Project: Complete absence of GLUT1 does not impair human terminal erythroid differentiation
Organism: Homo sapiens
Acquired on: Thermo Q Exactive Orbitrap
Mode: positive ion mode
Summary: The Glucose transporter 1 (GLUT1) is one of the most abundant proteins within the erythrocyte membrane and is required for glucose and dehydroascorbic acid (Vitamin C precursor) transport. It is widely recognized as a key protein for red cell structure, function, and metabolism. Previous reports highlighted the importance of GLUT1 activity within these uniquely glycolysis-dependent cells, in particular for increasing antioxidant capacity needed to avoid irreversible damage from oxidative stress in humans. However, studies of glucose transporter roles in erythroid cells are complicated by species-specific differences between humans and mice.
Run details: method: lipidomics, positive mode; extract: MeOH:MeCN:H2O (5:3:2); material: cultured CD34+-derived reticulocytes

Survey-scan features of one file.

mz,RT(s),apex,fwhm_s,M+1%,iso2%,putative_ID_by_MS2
577.001,18,5.5e5,5,-,-,
165.967,18,5.4e5,5,-,-,
329.973,18,5.1e5,4,-,-,
636.862,18,5.0e5,4,-,-,
694.987,18,4.9e5,5,-,-,
400.921,18,4.9e5,5,-,-,
618.985,18,4.9e5,5,-,-,
597.011,18,4.7e5,5,-,-,
556.856,18,4.6e5,4,-,-,
725.032,18,4.0e5,5,-,-,
308.850,18,3.8e5,4,-,-,
386.994,18,3.7e5,5,-,-,
256.983,18,3.7e5,5,-,-,
280.897,18,3.4e5,5,-,-,
330.957,18,3.0e5,4,-,-,
376.876,18,2.6e5,4,-,-,
224.986,18,2.3e5,5,-,-,
136.940,19,1.3e7,6,-,-,
202.969,19,1.1e7,6,4,8,
218.943,19,9.7e6,6,-,-,
196.878,19,2.5e6,8,-,-,
180.904,19,2.3e6,8,-,-,
234.917,19,2.1e6,5,-,-,
138.938,19,2.0e6,6,-,-,
220.941,19,1.4e6,5,-,-,
212.852,19,9.8e5,7,-,-,
289.141,19,6.1e5,4,-,-,
419.003,19,4.7e5,10,-,-,
325.141,19,4.4e5,5,-,-,
585.375,19,4.1e5,4,-,-,
198.876,19,4.0e5,6,-,-,
176.875,19,3.8e5,5,-,-,
308.934,19,3.7e5,4,-,-,
242.962,19,3.3e5,5,-,-,
216.015,19,2.8e5,7,-,-,
316.212,19,2.6e5,5,-,-,
278.881,19,2.5e5,5,-,-,
214.850,19,2.3e5,6,-,-,
434.977,19,2.2e5,6,-,-,
200.041,19,2.2e5,7,-,-,
160.901,20,7.4e5,5,-,-,
227.116,20,5.8e5,9,-,-,
144.927,20,5.1e5,5,-,-,
191.077,20,4.1e5,7,-,-,
348.886,20,3.5e5,7,-,-,
267.097,20,3.5e5,5,-,-,
158.922,20,3.3e5,7,-,-,
379.131,20,2.6e5,10,-,-,
174.896,20,2.5e5,9,-,-,
207.051,20,2.5e5,6,-,-,
370.868,20,2.4e5,6,-,-,
400.941,20,2.2e5,6,-,-,
332.912,20,2.1e5,5,-,-,
288.948,22,7.8e5,13,-,-,
411.296,22,5.4e5,8,-,-,
405.225,22,5.0e5,4,-,-,
326.904,22,4.7e5,9,-,-,
310.930,22,3.7e5,9,-,-,
389.251,22,3.7e5,4,-,-,
362.985,22,3.1e5,10,-,-,
206.055,22,3.1e5,9,-,-,
529.986,22,3.0e5,10,-,-,
222.029,22,2.2e5,8,-,-,
311.185,23,1.2e6,4,-,-,
485.358,23,6.4e5,6,-,-,C26H49N2O6+
349.141,23,6.3e5,5,-,-,
333.167,23,5.6e5,5,-,-,
523.314,23,4.9e5,6,31,-,
147.113,23,4.0e5,19,-,-,
304.922,23,3.1e5,11,-,-,
371.123,23,2.6e5,5,-,-,
293.174,23,2.6e5,14,-,-,
428.037,23,2.4e5,23,-,-,
237.112,23,2.1e5,5,-,-,
615.180,24,4.4e6,4,37,-,
298.178,24,1.6e6,4,-,-,
282.204,24,9.2e5,4,-,-,
228.196,24,8.8e5,5,-,-,C13H26NO2+
184.073,24,8.5e5,14,-,-,C5H15NO4P+
508.003,24,6.6e5,27,-,-,
295.190,24,4.8e5,5,-,-,
322.077,24,4.4e5,15,14,-,C11H16NO10+
322.993,24,3.0e5,27,-,-,C6H13O11P2+
266.966,25,1.1e6,30,4,-,
355.128,25,9.8e5,5,-,-,
339.155,25,7.8e5,5,-,-,
371.102,25,3.9e5,6,-,-,
266.152,25,3.1e5,6,-,-,
272.018,25,2.3e5,17,-,-,
426.321,27,3.5e5,4,-,-,
369.066,27,3.4e5,4,-,-,
189.086,27,3.1e5,4,-,-,
188.201,28,5.8e5,4,-,-,
425.136,32,1.8e6,5,23,-,
225.149,32,1.6e6,4,14,-,
445.233,32,9.8e5,5,-,-,
387.180,32,3.6e5,5,-,-,
266.139,35,2.1e5,4,-,-,
434.780,36,3.1e5,9,49,-,
223.064,36,2.4e5,6,-,-,
366.264,37,3.6e5,4,-,-,
599.390,37,3.6e5,5,-,-,
287.244,37,3.5e5,26,14,-,
424.317,37,3.5e5,4,-,-,
868.552,37,2.3e5,5,47,-,
339.133,38,9.0e6,5,18,6,
296.222,38,8.0e6,5,19,-,
323.159,38,7.2e6,5,19,-,
355.107,38,3.4e6,5,18,14,
317.151,38,2.9e6,5,19,7,
421.136,38,1.3e6,5,21,-,
301.177,38,1.2e6,5,-,-,
405.162,38,8.9e5,5,20,-,
167.070,38,6.6e5,5,-,-,
437.110,38,6.1e5,5,17,-,
227.128,38,3.8e5,5,-,-,
503.139,38,3.1e5,6,-,-,
283.190,38,2.6e5,5,-,-,
149.060,38,2.6e5,5,-,-,
397.092,38,2.1e5,5,-,-,
473.264,42,6.5e6,5,29,5,
453.167,42,2.0e6,5,25,-,
415.211,42,1.8e6,5,27,-,
599.390,42,6.3e5,5,31,-,
432.238,42,4.0e5,5,-,-,
188.176,44,2.9e5,42,-,-,N1-Acetylspermidine; C9H21N3O [M+H]+
437.193,44,2.1e5,5,-,-,
259.169,45,6.1e5,6,16,-,
195.102,45,2.8e5,5,-,-,
344.279,45,2.4e5,4,-,-,
267.122,46,1.3e7,5,15,2,
341.196,46,6.3e6,5,20,-,
435.214,46,5.3e6,5,24,6,
285.133,46,4.5e6,5,15,-,C14H21O6+
414.285,46,4.4e6,5,24,4,
397.258,46,4.0e6,5,25,-,
323.185,46,2.9e6,5,19,-,
419.240,46,2.3e6,5,23,-,
594.160,46,5.4e5,5,-,-,
455.311,46,5.3e5,5,-,-,C24H43N2O6+
379.248,46,3.2e5,5,-,-,
277.176,46,3.0e5,138,13,-,C12H25N2O5+
343.295,47,3.4e5,4,-,-,
165.051,47,3.1e5,77,12,16,
384.772,49,2.6e5,14,43,-,
467.396,54,5.3e5,7,23,-,
274.274,55,1.2e6,7,18,-,
420.332,55,4.3e5,7,24,-,
301.285,55,2.6e5,5,-,-,
181.028,57,3.5e5,90,-,-,
540.437,57,3.4e5,5,-,-,
768.536,57,3.1e5,14,47,12,
200.237,58,2.8e6,7,14,-,
214.253,64,1.3e7,7,15,1,
481.411,64,3.0e5,4,-,-,
223.064,66,5.2e5,7,-,-,
230.248,67,1.1e6,7,15,-,
304.300,68,1.1e7,7,23,2,C21H38N [M]+
199.999,68,5.6e5,121,6,-,
184.082,68,5.5e5,104,-,-,
158.165,68,4.8e5,64,-,-,C8H20N3+
378.240,74,4.2e6,8,20,2,
372.311,74,9.2e5,4,-,-,
262.253,74,7.3e5,8,19,-,
360.230,74,2.5e5,8,23,-,
400.222,74,2.4e5,8,19,-,
495.427,75,1.9e6,5,-,-,
492.390,75,4.5e5,5,30,-,
448.363,76,9.0e5,5,28,-,C24H50NO6+
489.390,76,3.9e5,5,24,-,C26H53N2O6+
469.293,76,2.5e5,5,-,-,
279.159,77,8.5e5,7,17,-,
288.290,77,6.0e5,5,18,-,
404.337,77,5.9e5,5,-,-,
445.364,77,4.6e5,5,-,-,
301.141,77,3.8e5,7,18,-,
219.211,77,3.0e5,5,-,-,
425.266,77,2.3e5,5,-,-,
317.115,77,2.2e5,5,-,-,
440.358,79,3.0e5,5,-,-,
361.274,79,2.9e5,5,26,-,
337.274,79,2.6e5,4,-,-,C21H37O3+
396.332,80,4.1e5,5,-,-,C20H46NO6+
299.306,80,2.1e5,5,-,-,
713.422,81,6.7e5,4,-,-,
563.265,81,5.8e5,4,-,-,
398.326,81,3.3e5,5,27,-,
335.279,81,3.0e5,7,-,-,
228.269,85,6.2e6,7,16,1,C15H34N+
298.347,85,3.5e5,7,25,-,
386.326,85,2.4e5,8,-,-,
363.289,87,2.9e5,5,-,-,
380.256,88,1.1e7,8,20,3,
264.268,88,2.4e6,8,20,1,C18H34N+
882.568,88,9.2e5,5,55,17,
362.245,88,7.5e5,8,20,-,
441.788,88,6.2e5,5,49,-,
402.238,88,5.6e5,8,20,-,
244.139,88,2.7e5,126,-,-,
424.342,89,2.4e6,5,-,-,C25H46NO4+
452.277,89,2.5e5,7,27,-,
332.331,91,7.0e6,5,25,3,
223.064,91,2.9e5,5,-,-,
297.082,92,5.3e5,5,-,-,
339.289,92,3.8e5,7,22,-,C21H40O4 [M+H-H2O]+
200.059,92,3.4e5,135,-,-,
313.321,92,3.1e5,4,-,-,C19H41N2O+
242.284,93,1.4e7,5,17,1,C16H36N+
502.293,93,3.0e6,5,27,4,
412.342,93,3.9e5,5,-,-,
258.279,94,3.8e6,7,17,-,
520.340,94,2.2e6,4,30,6,
526.361,94,2.8e5,9,64,-,
688.520,94,2.2e5,4,-,-,
382.271,96,1.9e6,10,19,2,
316.321,96,3.2e5,4,-,-,
644.494,96,2.3e5,5,-,-,
400.342,97,9.6e6,5,25,-,CAR 16:0; C23H45NO4 [M+H]+
281.295,97,2.3e6,5,-,-,
227.223,97,1.1e6,64,13,-,C12H27N4+
314.341,97,2.3e5,4,-,-,
600.468,97,2.1e5,5,-,-,
282.279,98,7.5e5,5,18,-,
300.290,98,3.8e5,5,-,-,
556.442,98,2.8e5,5,30,-,
272.258,98,2.8e5,9,-,-,
328.321,100,1.5e6,6,-,-,
666.433,100,3.7e5,4,-,-,
650.402,100,3.3e5,4,-,-,C32H61NO10P+
512.416,100,3.2e5,5,27,-,
284.331,101,1.2e6,5,21,-,
466.293,101,8.3e5,4,27,-,LPE 17:1; C22H44NO7P [M+H]+
546.355,101,5.5e5,5,32,-,LPC 20:3; C28H52NO7P [M+H]+
468.389,101,3.5e5,5,26,-,C24H54NO7+
496.339,102,3.0e7,5,27,5,
326.378,102,1.8e7,5,24,3,
426.357,102,3.8e6,5,26,-,C25H48NO4+
594.376,102,1.6e6,4,34,-,
402.357,102,1.2e6,4,26,-,
518.321,102,1.1e6,5,26,-,LPC 16:0; C24H50NO7P [M+Na]+
327.337,102,5.8e5,4,-,-,
534.295,102,4.2e5,6,-,-,
424.363,102,3.7e5,5,-,-,
580.361,102,2.9e5,6,-,-,
414.357,104,9.1e5,5,25,-,CAR 17:0; C24H47NO4 [M+H]+
316.321,104,3.5e5,5,-,-,
678.433,104,2.9e5,6,43,-,
813.521,104,2.6e5,4,-,-,
454.293,105,4.5e6,5,24,-,LPE 16:0; C21H44NO7P [M+H]+
526.314,105,3.9e6,4,28,-,
583.324,105,3.7e6,4,-,-,
601.334,105,1.9e6,4,32,-,
624.350,105,1.7e6,4,32,-,
552.329,105,1.2e6,4,27,-,
341.305,105,1.2e6,5,22,-,
610.335,105,4.7e5,5,-,-,
538.314,105,3.2e5,5,-,-,
504.308,105,3.1e5,7,34,-,
522.355,106,6.1e6,5,29,5,LPC 18:1; C26H52NO7P [M+H]+
475.297,106,3.6e6,4,31,-,
533.350,106,2.5e6,5,33,-,
636.423,107,5.7e5,5,39,-,
256.300,107,5.0e5,5,-,-,
330.337,107,4.2e5,5,-,-,
530.324,109,1.3e6,5,30,-,LPE 22:4; C27H48NO7P [M+H]+
480.309,109,1.1e6,7,26,5,
360.362,109,6.3e5,7,26,-,C25H46N [M]+
480.345,109,5.4e5,7,24,-,
580.361,109,3.1e5,8,-,-,
578.345,109,3.0e5,7,35,-,
652.382,109,2.7e5,8,-,-,
482.405,109,2.3e5,13,29,-,
463.131,110,2.4e5,8,-,-,
438.379,110,2.2e5,12,26,-,
510.356,111,2.0e6,7,28,5,
650.439,111,1.8e6,5,36,-,
690.457,111,4.6e5,5,41,-,
731.484,111,2.3e5,5,41,-,
438.298,113,1.4e6,4,-,-,
680.449,113,3.1e5,4,-,-,
508.376,114,9.2e5,4,28,-,
371.101,114,3.2e5,9,27,-,
608.392,114,2.3e5,5,-,-,
428.373,115,6.2e6,4,29,-,
309.326,115,1.1e6,4,21,-,
464.313,117,1.7e6,4,24,-,
270.315,117,1.3e6,6,17,-,
466.330,117,3.1e5,4,-,-,
286.310,118,6.3e5,5,-,-,
778.558,118,2.3e5,5,-,-,
532.339,119,9.8e5,6,31,-,LPE 22:3; C27H50NO7P [M+H]+
622.407,119,6.6e5,4,31,-,C31H61NO9P [M]+
496.420,119,3.1e5,6,29,-,
566.381,119,2.8e5,4,-,-,
524.371,120,6.6e7,5,29,5,
546.352,120,2.2e6,5,31,-,
582.423,120,1.4e6,4,-,-,
562.326,120,7.7e5,4,-,-,
430.389,120,5.3e5,5,-,-,
259.169,120,3.1e5,5,-,-,
850.579,120,2.9e5,8,45,16,
452.394,120,2.9e5,6,22,-,C24H54NO6+
637.426,120,2.6e5,4,-,-,
808.568,122,4.9e6,5,48,13,
256.263,122,1.7e6,9,16,-,
580.361,122,1.2e6,5,35,-,
830.552,122,3.6e5,6,46,-,
674.462,123,1.7e7,5,43,-,
715.488,123,7.5e6,5,46,-,
482.324,123,3.7e6,4,25,-,
267.122,123,7.6e5,6,-,-,
664.454,123,5.8e5,6,38,29,
354.336,123,5.8e5,6,26,-,C22H44NO2+
550.387,123,2.1e5,5,-,-,
412.390,124,1.3e6,6,27,-,
834.585,124,5.0e5,18,49,-,
336.326,124,3.7e5,6,23,-,
806.553,124,3.5e5,8,54,-,
678.470,126,7.6e5,8,42,9,
371.101,126,5.1e5,5,26,-,
554.176,126,4.6e5,4,45,-,
430.271,126,3.5e5,5,26,-,
510.392,127,1.6e6,4,-,-,LPC O-18:0; C26H56NO6P [M+H]+
788.543,127,8.0e5,8,50,-,
358.368,127,4.3e5,5,-,-,
508.377,127,3.8e5,5,-,-,
538.387,127,3.3e5,8,29,-,LPC 19:0; C27H56NO7P [M+H]+
792.573,127,3.2e5,7,40,-,
822.585,127,2.8e5,5,44,-,
282.279,127,2.7e5,5,-,-,
564.366,128,2.9e5,5,-,-,
466.329,130,7.7e6,4,25,-,
692.486,130,2.8e5,7,40,-,C36H71NO9P+
878.611,132,5.4e5,8,51,14,
832.569,132,3.0e5,16,49,-,
355.332,132,2.9e5,4,-,-,
836.600,134,5.3e6,5,50,14,
594.413,134,1.1e6,5,32,-,
876.595,134,2.5e5,12,48,-,
578.382,135,7.3e5,4,-,-,
858.584,135,4.1e5,8,51,-,
552.402,135,3.1e5,4,-,-,LPC 20:0; C28H58NO7P [M+H]+
760.548,135,2.6e5,8,44,14,
363.253,135,2.5e5,8,25,-,
444.380,136,4.4e5,5,-,-,
790.559,137,3.5e6,7,48,14,C42H80NO10P [M+H]+
608.429,137,2.8e5,5,-,-,
284.295,139,1.7e6,5,19,-,
628.195,139,5.4e5,5,58,39,
669.221,139,5.1e5,4,-,-,
387.326,139,2.4e5,4,-,-,
788.543,140,9.2e5,7,51,-,
401.341,141,1.8e7,5,30,-,
367.336,141,4.0e6,5,31,-,
385.346,141,9.2e5,7,32,-,
804.574,141,4.8e5,10,47,12,
310.310,141,2.9e5,5,-,-,
519.343,141,2.8e5,5,33,-,
622.444,143,1.1e6,6,37,-,PC 24:0; C32H64NO8P [M+H]+
452.519,143,3.3e5,5,31,-,
860.600,144,5.0e5,10,50,-,
814.558,144,3.4e5,10,49,-,
149.023,145,2.6e6,4,-,-,
415.357,145,2.3e5,5,-,-,
391.284,147,3.9e7,5,26,4,
449.337,147,9.0e6,6,28,4,
413.266,147,4.2e6,5,27,4,
279.159,147,3.9e6,5,16,-,
209.081,147,3.5e6,5,12,-,
191.070,147,3.4e6,5,12,-,C11H11O3+
429.240,147,2.0e6,5,25,7,
167.034,147,1.8e6,5,8,-,
478.389,147,1.8e6,5,31,-,C29H52NO4+
436.342,147,9.5e5,5,31,-,
150.027,147,7.4e5,5,-,-,
418.367,147,5.1e5,4,-,-,
251.128,147,5.0e5,6,14,-,C14H19O4+
770.532,147,4.0e5,5,40,-,
810.528,147,3.7e5,9,40,-,
403.357,147,3.7e5,8,-,-,
802.558,147,3.2e5,9,30,-,
261.148,147,3.1e5,5,-,-,
463.377,147,2.5e5,5,-,-,
521.431,147,2.2e5,5,-,-,
464.372,147,2.1e5,4,-,-,
818.589,148,1.1e7,5,48,14,
383.331,148,3.8e6,5,29,-,
371.315,148,3.3e6,5,25,-,Di(2-ethylhexyl) adipate; C22H42O4 [M+H]+
756.553,148,8.2e5,9,43,-,PC 34:3; C42H78NO8P [M+H]+
840.572,148,5.7e5,8,54,-,
606.449,148,3.6e5,5,-,-,LPC 24:1; C32H64NO7P [M+H]+
629.488,148,3.1e5,4,-,-,
876.642,148,3.0e5,5,45,-,
388.342,148,2.8e5,5,-,-,
758.532,148,2.6e5,9,40,-,
774.563,149,5.0e6,9,47,-,
772.548,149,4.7e6,9,48,-,
636.459,149,1.3e6,5,38,-,PC 25:0; C33H66NO8P [M+H]+
702.213,149,5.5e5,4,67,-,
368.425,149,4.6e5,6,26,-,
